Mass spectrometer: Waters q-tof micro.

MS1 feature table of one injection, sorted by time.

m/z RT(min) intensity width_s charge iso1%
990.715 7.00 1.9e3 2 - -
1026.784 7.01 3.1e3 3 1 63
1052.803 7.01 2.6e3 3 1 69
897.703 7.01 2.6e3 2 - -
721.507 7.01 2.9e3 8 - -
787.610 7.02 3.1e3 4 - -
907.851 7.02 2.8e3 3 - -
848.691 7.03 3.1e3 3 1 70
636.662 7.03 2.2e3 2 - -
714.661 7.03 1.5e3 1 - -
769.632 7.03 1.1e4 5 - -
906.850 7.03 4.7e3 3 - -
771.636 7.03 1.8e3 5 - -
886.673 7.03 1.7e3 3 - -
805.702 7.04 4.6e3 5 1 55
637.671 7.04 1.8e3 1 - -
762.594 7.04 1.8e3 2 1 44
780.693 7.04 3.4e3 4 - -
786.608 7.04 8.1e3 4 - -
717.604 7.04 4.5e3 2 - -
714.642 7.04 1.6e3 3 - -
770.635 7.05 5.6e3 5 - -
717.600 7.05 4.3e3 5 - -
792.706 7.05 4.2e3 5 1 47
578.586 7.05 4.0e3 2 1 33
600.568 7.05 2.2e3 2 - -
326.378 7.05 1.8e3 5 - -
788.615 7.05 1.4e3 2 - -
779.687 7.05 5.9e3 4 - -
712.646 7.05 1.1e4 3 1 47
767.692 7.05 3.7e3 3 - -
733.575 7.06 5.8e3 3 1 53
790.692 7.06 5.0e3 8 - -
811.620 7.06 4.0e3 6 - -
722.508 7.06 1.7e3 10 - -
831.724 7.06 1.5e3 2 - -
795.646 7.06 3.1e3 4 1 56
666.676 7.06 3.0e3 2 1 26
1056.836 7.07 1.0e4 3 1 69
791.693 7.07 4.1e3 5 - -
338.344 7.07 2.6e3 2 - -
688.657 7.07 1.5e3 3 1 42
921.742 7.07 1.5e3 1 - -
812.627 7.07 2.0e3 2 - -
788.613 7.07 1.4e3 2 - -
968.821 7.07 3.3e3 2 1 38
967.836 7.09 2.6e3 3 - -
878.734 7.09 7.7e3 2 1 53
967.800 7.09 3.0e3 2 - -
942.788 7.09 2.5e3 2 - -
859.693 7.09 1.9e3 2 - -
833.683 7.10 8.1e3 3 1 67
858.693 7.10 3.8e3 3 1 33
885.673 7.10 3.5e3 3 - -
664.450 7.10 1.8e3 2 - -
914.757 7.10 5.9e3 3 1 47
877.717 7.10 4.0e3 2 - -
892.739 7.10 3.6e3 3 - -
167.071 7.10 2.7e3 2 - -
891.735 7.10 3.9e3 3 - -
966.791 7.10 2.2e3 4 - -
940.773 7.11 6.0e3 2 1 76
1028.803 7.11 3.9e3 2 1 61
832.690 7.11 2.0e3 3 - -
893.739 7.11 1.8e3 5 - -
966.777 7.11 1.6e3 2 - -
1080.840 7.11 1.4e3 3 - -
700.658 7.12 6.9e3 2 1 52
952.766 7.12 1.7e3 4 1 87
821.656 7.12 1.6e3 2 - -
993.807 7.12 1.5e3 2 - -
660.663 7.12 5.7e3 3 1 62
701.656 7.12 3.2e3 1 1 29
736.727 7.12 3.0e3 2 1 37
716.631 7.12 2.7e3 2 1 41
817.716 7.12 1.8e3 1 - -
678.674 7.13 4.4e3 2 1 53
301.142 7.13 1.6e3 10 - -
913.665 7.13 1.4e3 4 - -
837.638 7.13 2.0e3 3 1 50
909.762 7.13 1.5e3 3 - -
887.664 7.13 2.4e3 2 - -
851.725 7.13 2.3e3 2 - -
1082.847 7.13 2.1e3 4 - -
992.811 7.14 2.0e3 2 - -
722.505 7.14 1.6e3 4 - -
1018.821 7.14 1.8e3 5 - -
863.675 7.14 1.7e3 2 - -
816.696 7.14 1.7e3 2 - -
861.639 7.14 2.6e3 3 - -
840.706 7.14 2.6e3 3 - -
1082.863 7.14 2.0e3 2 - -
866.724 7.14 1.8e3 3 1 82
984.795 7.14 1.6e3 3 - -
841.710 7.15 2.5e3 2 - -
765.689 7.15 1.6e3 1 - -
795.646 7.15 2.3e3 3 1 76
888.741 7.15 3.9e3 2 1 66
995.333 7.15 2.6e3 2 1 95
845.664 7.15 2.0e3 3 - -
862.652 7.15 1.6e3 1 - -
708.511 7.16 2.1e3 6 - -
994.327 7.16 2.1e3 2 - -
889.740 7.16 2.1e3 3 - -
958.781 7.16 2.0e3 2 - -
985.799 7.16 2.0e3 2 - -
847.676 7.16 1.5e3 3 - -
886.767 7.17 2.2e3 3 1 73
664.450 7.17 2.0e3 3 - -
1002.785 7.17 1.4e3 1 1 45
790.699 7.18 2.6e3 3 - -
834.709 7.18 2.4e3 3 1 40
978.787 7.18 2.2e3 3 1 65
843.720 7.18 1.7e3 4 - -
918.756 7.19 2.0e3 6 1 74
369.352 7.19 2.9e3 3 - -
547.473 7.19 2.8e3 4 - -
251.128 7.19 1.8e3 2 - -
237.111 7.20 4.1e3 3 1 15
177.164 7.20 2.7e3 2 - -
936.783 7.20 2.6e3 1 1 63
713.551 7.20 2.5e3 2 1 43
263.128 7.20 2.5e3 2 - -
937.772 7.20 2.1e3 2 - -
327.305 7.20 1.8e3 2 1 29
884.746 7.20 1.8e3 3 - -
659.504 7.20 1.6e3 3 1 37
847.677 7.20 1.5e3 2 - -
237.113 7.20 4.0e3 1 - -
778.689 7.20 3.6e3 5 1 44
781.610 7.20 2.2e3 3 1 79
259.242 7.20 2.1e3 2 - -
441.299 7.20 2.1e3 3 - -
667.613 7.20 2.0e3 2 - -
845.682 7.20 2.0e3 2 - -
727.651 7.20 1.9e3 3 1 35
671.503 7.20 1.9e3 2 1 51
645.487 7.20 1.7e3 2 - -
231.210 7.20 1.6e3 3 - -
395.368 7.20 1.6e3 2 - -
205.195 7.20 1.5e3 4 - -
373.237 7.20 1.5e3 2 - -
245.227 7.20 1.4e3 4 - -
575.504 7.20 4.2e3 8 1 36
1031.823 7.20 2.9e3 3 - -
149.133 7.20 2.5e3 4 - -
467.313 7.20 2.4e3 2 1 34
191.179 7.20 2.2e3 3 - -
163.149 7.20 2.1e3 3 - -
217.195 7.20 2.1e3 4 - -
603.438 7.20 2.0e3 4 1 45
331.193 7.20 2.0e3 2 - -
509.360 7.20 1.7e3 3 - -
455.316 7.20 1.5e3 2 - -
783.645 7.20 1.5e3 4 1 53
817.710 7.21 2.9e3 3 1 41
203.179 7.21 2.4e3 4 - -
535.379 7.21 2.1e3 2 - -
109.102 7.21 2.1e3 3 - -
399.249 7.21 1.9e3 2 - -
726.660 7.21 5.1e3 2 1 48
731.619 7.21 1.7e3 3 1 63
577.424 7.21 1.5e3 3 - -
911.747 7.21 1.5e3 2 - -
1030.817 7.21 3.9e3 5 - -
547.467 7.21 2.2e3 1 - -
821.661 7.21 2.1e3 4 1 58
757.631 7.21 2.1e3 3 1 42
860.743 7.21 1.9e3 2 1 84
816.708 7.22 5.4e3 3 - -
257.226 7.22 2.1e3 4 - -
752.677 7.22 4.6e3 3 1 52
285.258 7.22 1.9e3 4 - -
664.457 7.23 4.3e3 5 1 25
161.133 7.23 2.7e3 3 - -
215.178 7.23 1.4e3 3 - -
1156.003 7.23 7.1e3 3 1 91
589.495 7.23 3.2e3 2 1 39
1056.835 7.23 3.0e3 4 1 72
584.538 7.23 2.6e3 2 1 51
135.117 7.23 2.3e3 4 - -
159.117 7.23 1.7e3 3 - -
681.691 7.23 4.8e3 2 - -
1151.043 7.23 1.9e3 2 - -
175.148 7.23 1.8e3 2 - -
243.211 7.23 1.6e3 3 - -
1004.804 7.24 9.7e3 3 1 63
147.116 7.24 1.6e3 2 - -
680.691 7.24 1.1e4 3 1 51
1057.830 7.24 2.1e3 4 - -
189.164 7.24 1.4e3 5 - -
149.024 7.24 5.6e3 44 - -
702.673 7.24 5.2e3 2 1 59
950.763 7.26 4.0e3 2 1 67
894.750 7.26 2.1e3 2 - -
976.771 7.27 4.5e3 3 1 72
1002.785 7.27 1.8e3 3 1 64
724.714 7.27 1.3e3 2 - -
1009.824 7.27 1.9e3 4 - -
944.771 7.27 1.8e3 8 - -
985.543 7.27 1.5e3 2 - -
573.482 7.27 1.4e3 2 - -
847.677 7.28 3.4e3 3 - -
883.746 7.28 1.7e3 3 - -
884.743 7.28 1.7e3 2 - -
842.721 7.28 5.3e3 4 1 59
890.741 7.28 3.6e3 3 1 78
895.758 7.28 1.9e3 3 - -
724.675 7.28 1.6e3 3 1 74
874.680 7.28 1.5e3 3 - -
1034.841 7.28 5.2e3 3 - -
868.737 7.28 4.7e3 9 1 63
1028.800 7.28 1.9e3 2 1 56
864.657 7.28 1.5e3 3 - -
790.553 7.28 1.4e3 5 - -
976.763 7.29 2.5e3 2 - -
944.760 7.29 1.4e3 3 - -
729.626 7.29 1.4e3 2 - -
978.788 7.29 2.4e3 3 - -
816.704 7.29 4.1e3 3 1 65
863.653 7.29 3.1e3 1 - -
894.738 7.30 2.1e3 1 - -
857.736 7.30 1.6e3 5 - -
837.635 7.30 3.0e3 2 1 56
979.789 7.30 1.7e3 2 - -
729.636 7.30 1.7e3 4 - -
821.660 7.30 2.2e3 3 1 60
1058.850 7.31 9.5e3 3 1 70
1054.826 7.31 1.4e3 2 1 64
889.667 7.31 3.0e3 5 1 52
924.738 7.32 3.6e3 3 - -
900.725 7.32 1.5e3 3 - -
814.648 7.32 2.1e3 1 - -
896.760 7.32 1.8e3 9 1 78
722.509 7.32 1.7e3 17 - -
935.767 7.32 1.5e3 3 1 75
921.742 7.32 1.4e3 2 - -
186.222 7.33 1.5e3 8 - -
915.682 7.33 3.3e3 6 1 63
708.508 7.33 1.8e3 7 1 51
934.879 7.34 2.9e3 3 1 68
868.759 7.34 1.9e3 1 - -
703.616 7.34 1.4e3 3 1 49
869.746 7.34 2.4e3 4 - -
996.808 7.34 2.0e3 3 - -
971.805 7.34 1.6e3 1 - -
862.712 7.35 2.4e3 2 1 42
795.750 7.35 1.6e3 1 - -
1017.732 7.35 1.4e3 2 1 77
859.746 7.35 2.1e3 1 - -
991.720 7.35 2.5e3 2 - -
997.807 7.35 1.5e3 1 - -
820.733 7.36 5.9e3 6 1 42
1032.821 7.36 2.3e3 2 - -
926.745 7.36 1.4e3 2 - -
813.637 7.36 1.2e4 5 1 55
833.726 7.36 9.7e3 3 1 47
226.953 7.36 2.4e3 4 - -
860.751 7.36 1.7e3 2 - -
1084.860 7.37 3.6e3 4 1 88
824.680 7.37 2.5e3 3 - -
873.691 7.37 1.9e3 2 - -
976.750 7.37 1.9e3 2 - -
796.724 7.37 1.7e3 3 - -
807.718 7.37 1.1e4 3 - -
971.790 7.37 3.2e3 3 - -
992.722 7.37 2.3e3 4 1 67
822.751 7.37 1.6e3 4 - -
975.738 7.38 2.0e3 3 - -
795.722 7.38 6.2e3 3 - -
808.722 7.38 5.9e3 4 1 29
970.787 7.38 5.1e3 3 - -
762.607 7.38 4.1e3 3 1 40
823.679 7.39 5.1e3 9 1 63
781.702 7.39 3.9e3 3 - -
839.651 7.39 6.6e3 7 1 58
944.772 7.39 4.3e3 3 1 58
965.700 7.39 2.9e3 2 1 46
761.605 7.39 7.9e3 3 - -
745.631 7.39 7.2e3 3 1 57
1069.348 7.39 2.2e3 1 1 97
949.724 7.39 1.6e3 2 1 59
1068.339 7.39 1.4e3 2 - -
970.805 7.40 5.3e3 3 - -
860.758 7.40 2.1e3 2 - -
782.702 7.40 1.7e3 3 - -
708.503 7.40 1.7e3 2 - -
824.678 7.40 3.1e3 2 1 29
815.635 7.40 2.3e3 1 - -
846.750 7.41 5.2e3 3 - -
994.815 7.41 2.6e3 3 1 76
859.748 7.41 4.5e3 7 1 44
773.641 7.41 1.5e3 2 - -
969.819 7.42 1.0e4 3 1 56
846.715 7.42 3.0e3 2 1 62
1057.836 7.42 2.4e3 3 - -
1020.831 7.42 1.9e3 3 - -
964.779 7.42 1.6e3 3 - -
968.804 7.42 9.2e3 3 - -
1056.834 7.43 4.4e3 2 - -
873.761 7.43 2.9e3 4 - -
602.519 7.43 2.2e3 2 - -
1058.835 7.43 1.8e3 2 - -
790.561 7.43 1.6e3 5 - -
845.741 7.44 7.4e3 11 - -
1032.835 7.44 2.7e3 1 - -
886.767 7.44 2.5e3 6 - -
603.533 7.44 1.9e3 4 - -
941.700 7.44 7.8e3 6 - -
865.666 7.44 4.7e3 9 1 65
721.505 7.44 3.2e3 19 - -
549.486 7.44 1.5e3 3 1 38
844.739 7.45 1.1e4 11 - -
961.799 7.45 5.1e3 5 1 71
912.781 7.45 2.8e3 8 - -
631.470 7.45 2.4e3 5 1 38
824.688 7.45 2.3e3 2 - -
873.772 7.45 1.5e3 1 - -
938.802 7.45 1.4e3 1 - -
925.726 7.45 6.2e3 7 1 64
885.765 7.45 3.7e3 9 - -
1033.841 7.45 2.1e3 3 - -
924.773 7.45 1.5e3 2 - -
942.701 7.46 4.4e3 6 1 45
940.806 7.46 1.5e3 3 1 47
882.746 7.46 1.5e3 5 - -
915.683 7.46 7.6e3 3 - -
601.518 7.46 4.7e3 5 1 41
868.738 7.46 6.5e3 2 1 61
899.709 7.46 6.4e3 3 1 73
847.715 7.46 1.4e3 1 - -
935.778 7.47 4.8e3 4 1 89
889.666 7.47 2.7e3 3 - -
876.704 7.47 2.2e3 3 - -
874.702 7.47 1.5e3 3 - -
916.688 7.47 5.6e3 3 1 77
916.778 7.47 3.2e3 2 1 72
890.681 7.47 1.8e3 2 - -
999.817 7.47 1.7e3 3 1 46
998.813 7.47 1.7e3 4 - -
994.737 7.47 1.6e3 4 - -
987.812 7.47 2.9e3 5 - -
909.770 7.47 2.6e3 4 1 58
882.759 7.47 1.6e3 4 - -
978.762 7.47 1.6e3 6 - -
973.804 7.48 4.2e3 5 - -
914.793 7.48 4.0e3 3 1 54
943.708 7.48 2.3e3 7 - -
993.728 7.48 2.4e3 4 - -
708.508 7.48 2.1e3 5 - -
972.800 7.49 5.1e3 6 - -
911.780 7.49 4.0e3 7 - -
918.698 7.49 2.6e3 5 - -
1013.827 7.49 1.5e3 5 1 101
891.681 7.49 5.5e3 6 1 57
967.714 7.49 5.5e3 3 1 59
946.785 7.49 1.1e4 4 1 75
988.818 7.49 2.3e3 3 - -
326.377 7.49 1.4e3 4 - -
951.742 7.50 6.0e3 4 1 54
875.710 7.50 5.4e3 6 1 68
974.809 7.50 3.3e3 4 1 47
977.752 7.50 2.6e3 4 - -
901.724 7.50 4.6e3 9 - -
1058.850 7.50 3.1e3 4 1 72
886.773 7.50 2.2e3 2 - -
873.770 7.50 2.0e3 4 1 42
824.685 7.50 1.5e3 4 - -
943.724 7.51 2.3e3 1 - -
916.696 7.51 1.5e3 1 - -
847.749 7.51 2.9e3 4 - -
827.650 7.51 1.8e3 1 1 31
846.734 7.51 5.0e3 6 - -
872.763 7.51 4.3e3 9 - -
834.745 7.51 1.5e3 1 - -
849.694 7.52 5.4e3 10 1 64
811.672 7.52 2.5e3 2 1 64
1059.847 7.52 2.2e3 2 1 49
693.557 7.52 2.2e3 2 1 48
801.638 7.52 1.9e3 3 1 48
806.722 7.52 5.5e3 5 1 67
709.520 7.52 1.5e3 4 - -
821.720 7.52 1.4e3 2 - -
847.732 7.52 3.9e3 2 - -
785.661 7.52 3.7e3 3 1 49
963.815 7.52 1.6e3 3 - -
780.707 7.53 6.7e3 3 1 66
927.738 7.53 3.4e3 3 1 57
888.779 7.53 3.2e3 2 1 36
1032.837 7.53 6.8e3 2 1 57
902.729 7.53 2.7e3 11 - -
811.672 7.54 2.2e3 1 - -
755.690 7.54 2.1e3 2 1 32
837.694 7.54 1.6e3 3 - -
759.643 7.54 1.5e3 2 - -
832.737 7.54 3.8e3 5 - -
1060.869 7.54 1.7e3 2 - -
1034.849 7.55 9.7e3 2 1 60
754.689 7.55 3.6e3 2 - -
858.752 7.55 2.6e3 4 - -
